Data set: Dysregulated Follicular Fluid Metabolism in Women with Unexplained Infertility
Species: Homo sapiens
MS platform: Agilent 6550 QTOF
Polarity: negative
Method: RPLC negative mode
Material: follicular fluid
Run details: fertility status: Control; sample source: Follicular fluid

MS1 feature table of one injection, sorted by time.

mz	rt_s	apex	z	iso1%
172.9553	1219	3.7e2	-	-
252.8978	1219	3.3e2	-	-
200.8004	1220	1.2e3	-	-
168.8351	1220	7.9e2	-	-
158.8903	1220	7.4e2	-	-
207.8339	1220	7.3e2	-	-
160.9138	1220	6.2e2	-	-
132.8841	1221	2.2e3	-	-
159.8434	1221	1.1e3	-	-
173.8365	1221	5.6e2	-	-
204.8210	1221	3.1e2	-	-
138.9186	1222	6.5e2	-	-
314.8753	1223	7.9e2	-	-
158.9177	1223	7.2e2	-	-
129.8898	1223	5.7e2	-	-
222.8411	1223	5.3e2	-	-
208.9012	1224	1.0e3	-	-
220.9241	1224	5.4e2	-	-
112.9027	1225	4.6e2	-	-
242.9840	1226	5.1e2	-	-
134.8652	1228	1.2e3	-	-
118.0276	1228	6.3e2	-	-
158.8879	1228	5.1e2	-	-
192.8824	1229	6.1e2	-	-
254.9841	1229	5.1e2	-	-
256.7661	1229	4.8e2	-	-
272.9016	1229	3.8e2	-	-
168.8487	1229	3.6e2	-	-
264.7781	1229	3.3e2	-	-
170.9437	1230	4.1e2	-	-
203.7938	1231	9.2e2	-	-
223.8341	1231	8.3e2	-	-
168.9466	1231	3.9e2	-	-
242.9785	1231	3.9e2	-	-
136.8888	1232	1.0e3	-	-
210.8946	1232	6.3e2	-	-
348.8832	1232	5.7e2	-	-
254.9359	1233	8.2e2	-	-
212.8932	1233	3.7e2	-	-
194.9260	1234	7.3e2	-	-
218.9832	1234	3.3e2	-	-
346.8820	1235	7.4e2	-	-
162.9997	1235	5.4e2	-	-
138.9166	1235	5.0e2	-	-
125.8711	1235	3.9e2	-	-
214.9940	1235	3.2e2	-	-
117.9267	1235	3.1e2	-	-
222.8396	1236	5.0e2	-	-
176.8329	1237	1.6e3	-	-
208.9313	1237	1.0e3	-	-
170.8308	1237	6.6e2	-	-
162.0167	1237	5.8e2	-	-
230.9845	1237	3.5e2	-	-
258.8156	1240	4.3e2	-	-
232.9193	1241	9.8e2	-	-
154.9442	1241	5.9e2	-	-
131.8879	1242	6.5e2	-	-
268.7980	1242	5.0e2	-	-
310.8797	1242	4.0e2	-	-
270.9054	1243	1.1e3	-	-
141.8862	1243	8.6e2	-	-
160.9147	1243	5.1e2	-	-
218.9299	1243	4.4e2	-	-
157.8596	1244	7.4e2	-	-
192.9869	1244	5.1e2	-	-
202.8007	1244	4.6e2	-	-
280.9797	1245	3.4e2	-	-
264.7788	1245	3.1e2	-	-
168.8466	1246	4.7e2	-	-
204.8231	1246	3.6e2	-	-
177.8389	1247	5.5e2	-	-
262.7794	1247	5.4e2	-	-
260.7816	1247	3.1e2	-	-
143.8853	1248	8.9e2	-	-
346.8868	1249	8.1e2	-	-
112.9034	1249	4.9e2	-	-
331.9151	1249	4.4e2	-	-
152.8806	1251	7.4e2	-	-
168.8332	1251	7.3e2	-	-
170.8450	1251	5.4e2	-	-
332.9151	1251	4.1e2	-	-
210.8943	1253	6.8e2	-	-
162.0186	1253	4.1e2	-	-
144.9443	1253	3.9e2	-	-
264.7752	1253	3.7e2	-	-
198.9513	1254	4.1e2	-	-
125.8716	1254	3.5e2	-	-
204.9880	1255	5.7e2	-	-
261.8126	1255	2.5e2	-	-
160.9126	1256	6.8e2	-	-
210.9285	1257	5.3e2	-	-
262.7789	1257	4.3e2	-	-
242.9813	1257	3.7e2	-	-
256.8199	1258	4.3e2	-	-
164.9240	1258	3.3e2	-	-
184.8742	1259	9.0e2	-	-
314.8761	1259	7.4e2	-	-
154.9453	1259	5.4e2	-	-
258.8180	1259	4.5e2	-	-
331.9172	1262	4.2e2	-	-
